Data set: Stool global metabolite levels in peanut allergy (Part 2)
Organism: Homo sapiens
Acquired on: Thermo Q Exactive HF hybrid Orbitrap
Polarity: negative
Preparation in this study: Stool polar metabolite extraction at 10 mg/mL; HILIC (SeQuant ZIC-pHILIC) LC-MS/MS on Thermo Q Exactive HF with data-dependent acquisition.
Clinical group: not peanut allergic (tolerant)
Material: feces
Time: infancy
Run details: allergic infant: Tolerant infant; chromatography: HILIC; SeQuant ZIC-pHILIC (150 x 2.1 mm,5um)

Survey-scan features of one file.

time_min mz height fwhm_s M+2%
0.13 205.0347 4.9e4 9 -
0.13 327.2540 4.9e4 9 -
0.13 224.1036 4.8e4 8 -
0.13 253.2169 4.3e4 8 -
0.13 225.0610 4.3e4 9 -
0.13 127.0503 4.3e4 9 -
0.13 183.1132 4.2e4 11 -
0.13 99.0442 3.8e4 14 -
0.13 171.1133 3.8e4 12 -
0.13 145.0975 3.8e4 9 -
0.13 110.0715 3.7e4 7 -
0.13 149.0600 3.5e4 9 -
0.13 113.0344 3.4e4 8 -
0.13 147.0658 3.4e4 7 -
0.13 167.0818 3.3e4 7 -
0.13 122.0846 3.2e4 4 -
0.13 110.0351 3.2e4 5 -
0.13 207.0866 2.9e4 9 -
0.15 74.0236 1.8e5 8 -
0.15 85.0284 1.7e5 12 -
0.15 165.0404 1.4e5 10 -
0.15 128.0709 1.3e5 9 -
0.15 146.0240 1.3e5 9 -
0.15 279.2327 1.1e5 9 -
0.15 199.0759 1.1e5 8 -
0.15 199.1697 1.0e5 16 -
0.15 215.0091 1.0e5 6 -
0.15 148.0432 7.9e4 8 -
0.15 137.0349 6.3e4 12 -
0.15 110.0240 5.8e4 12 -
0.15 151.0507 5.2e4 12 -
0.15 169.0973 5.1e4 17 -
0.15 121.0501 5.0e4 9 -
0.15 85.9985 4.8e4 9 -
0.15 133.0862 4.6e4 15 -
0.15 156.0659 4.5e4 11 -
0.15 99.0078 4.2e4 10 -
0.15 126.0554 4.1e4 16 -
0.15 127.0758 4.1e4 17 -
0.15 228.1714 4.1e4 8 -
0.15 118.0501 4.1e4 5 -
0.15 160.0611 4.0e4 14 -
0.15 137.1033 3.9e4 7 -
0.15 150.0013 3.8e4 9 -
0.15 141.0663 3.8e4 8 -
0.15 121.0400 3.7e4 17 -
0.15 205.1592 3.7e4 13 -
0.15 178.0868 3.5e4 11 -
0.15 202.0716 3.5e4 12 -
0.15 241.2171 3.4e4 14 -
0.15 138.0190 2.9e4 8 -
0.15 72.0081 2.8e4 6 -
0.17 129.0913 1.3e5 15 -
0.17 93.0177 3.7e4 13 -
0.17 98.9654 3.3e4 18 -
0.17 108.0446 3.2e4 12 -
0.17 184.0612 3.0e4 7 -
0.20 93.0003 1.3e5 17 -
0.20 125.0237 3.4e4 12 -
0.20 84.9897 3.0e4 15 -
0.23 116.9276 6.1e4 11 -
0.23 91.0049 3.9e4 13 -
0.26 89.0381 1.4e5 20 -
0.26 136.0398 3.4e4 19 -
0.28 135.0445 6.4e4 14 -
0.28 113.0349 4.9e4 24 -
0.28 112.0395 3.6e4 11 -
0.28 114.0189 3.1e4 11 -
0.30 89.0083 1.3e5 5 -
0.30 83.0240 8.7e4 9 -
0.30 86.0237 5.7e4 24 -
0.30 132.0560 3.7e4 20 -
0.30 110.0239 3.6e4 14 -
0.30 158.1262 3.2e4 10 -
0.30 123.0557 3.2e4 14 -
0.33 107.0354 4.7e4 9 -
0.33 122.0240 3.5e4 16 -
0.33 95.9792 3.0e4 12 -
0.35 109.0397 5.9e4 8 -
0.35 92.0244 3.3e4 29 -
0.37 116.9278 5.0e4 13 -
0.37 91.0052 3.0e4 12 -
0.37 138.0553 2.9e4 5 -
0.39 103.0391 4.7e4 5 -
0.41 100.0394 4.1e4 29 -
0.41 128.0346 4.0e4 26 -
0.41 114.9355 3.7e4 16 -
0.43 109.0398 5.6e4 7 -
0.48 112.0508 6.7e4 15 -
0.48 103.0391 3.4e4 15 -
0.48 117.0549 2.9e4 9 -
0.50 90.9703 4.7e4 24 -
0.52 112.0396 3.0e4 11 -
0.54 114.9355 4.3e4 16 -
0.54 105.9350 3.1e4 16 -
0.56 172.9572 3.5e4 34 -
0.63 89.0084 4.9e4 5 -
0.63 135.0445 2.8e4 21 -
0.67 107.0355 2.9e4 20 -
0.72 114.0551 1.7e5 35 -
0.72 109.0397 5.1e4 9 -
0.72 89.0382 4.2e4 9 -
0.72 124.0395 3.2e4 7 -
0.72 347.8853 2.8e4 13 -
0.76 103.9980 3.9e4 41 -
0.78 107.0353 3.3e4 5 -
0.81 114.9354 3.9e4 7 -
0.81 92.0244 3.8e4 13 -
0.81 132.0559 3.2e4 13 -
0.85 89.0083 4.3e4 9 -
0.87 125.0350 4.4e4 20 -
0.87 124.0397 2.9e4 21 -
0.92 114.9354 3.9e4 7 -
0.96 89.0383 4.1e4 15 -
1.01 105.9350 3.1e4 29 -
1.01 112.0507 3.0e4 21 -
1.05 129.0913 3.7e4 25 -
1.07 114.9354 3.2e4 16 -
1.07 91.0052 2.9e4 24 -
1.10 117.0185 2.9e4 35 -
1.12 125.0349 3.0e4 7 -
1.12 96.9764 2.8e4 44 -
1.18 114.9354 3.4e4 11 -
1.25 107.0353 4.4e4 11 -
1.27 132.0560 2.9e4 21 -
1.27 117.0185 2.8e4 22 -
1.32 162.9595 1.6e5 153 -
1.32 95.9791 4.6e4 144 -
1.32 165.0402 3.2e4 47 -
1.34 105.9350 3.0e4 24 -
1.37 89.0383 3.9e4 15 -
1.37 101.9799 3.7e4 66 -
1.37 123.9011 2.8e4 11 -
1.39 114.9353 4.0e4 7 -
1.41 334.8959 9.3e4 150 -
1.41 93.0178 4.3e4 34 -
1.45 89.0387 3.7e4 14 -
1.45 89.0085 3.3e4 15 -
1.45 132.0559 3.2e4 18 -
1.48 125.0348 3.2e4 19 -
1.55 107.0353 3.4e4 25 -
1.55 91.0053 3.0e4 17 -
1.60 114.9354 4.0e4 13 -
1.62 233.1549 3.2e4 11 -
1.62 105.9350 3.1e4 30 -
1.62 91.0365 3.1e4 30 -
1.64 169.0977 5.1e4 152 -
1.64 89.0386 3.6e4 9 -
1.64 80.9640 3.0e4 12 -
1.67 103.9979 5.7e4 86 -
1.69 117.0184 2.9e4 32 -
1.73 116.0708 1.2e5 75 -
1.73 129.0913 4.0e4 27 -
1.73 89.0081 3.6e4 33 -
1.73 101.9799 3.4e4 16 -
1.73 91.0052 3.2e4 16 -
1.75 74.9896 6.7e4 104 -
1.84 107.0354 4.0e4 16 -
1.89 123.9013 2.9e4 27 -
1.91 294.9034 1.5e5 144 -
1.91 400.8675 1.0e5 149 -
1.91 114.9354 4.3e4 43 -
1.91 80.9641 3.5e4 59 -
1.98 91.0052 3.1e4 17 -
2.00 184.9674 1.3e5 125 -
2.02 105.9350 3.7e4 38 -
2.02 93.0178 3.6e4 16 -
2.07 93.0003 4.8e4 73 -
2.07 91.0364 2.9e4 5 -
2.11 92.0206 7.8e4 88 -
2.11 89.0382 3.2e4 27 -
2.16 93.0178 4.5e4 12 -
2.18 143.0707 4.9e4 42 -
2.18 90.0267 4.4e4 17 -
2.18 129.0913 3.8e4 42 -
2.18 123.9012 3.2e4 19 -
2.18 89.0388 3.2e4 16 -
2.20 90.9703 6.6e4 137 -
2.20 91.0056 3.0e4 17 -
2.22 102.0550 4.2e4 34 -
2.27 83.0240 8.5e4 11 -
2.29 109.0398 1.3e5 9 -
2.29 107.0353 1.0e5 8 -
2.29 132.0559 5.6e4 9 -
2.29 92.0243 5.0e4 88 -
2.29 145.0511 3.5e4 7 -
2.29 125.0349 3.0e4 21 -
2.29 91.0289 3.0e4 11 -
2.31 89.0085 3.3e4 35 -
2.38 91.0364 2.9e4 11 -
2.40 172.9573 5.1e4 113 -
2.40 93.0178 4.8e4 12 -
2.40 89.0384 3.4e4 20 -
2.42 90.0267 4.7e4 22 -
2.45 114.0551 5.0e4 55 -
2.47 92.0243 4.2e4 31 -
2.47 115.0391 3.2e4 12 -
2.47 206.9493 3.0e4 119 -
2.49 272.9216 6.0e4 151 -
2.49 101.9799 3.7e4 47 -
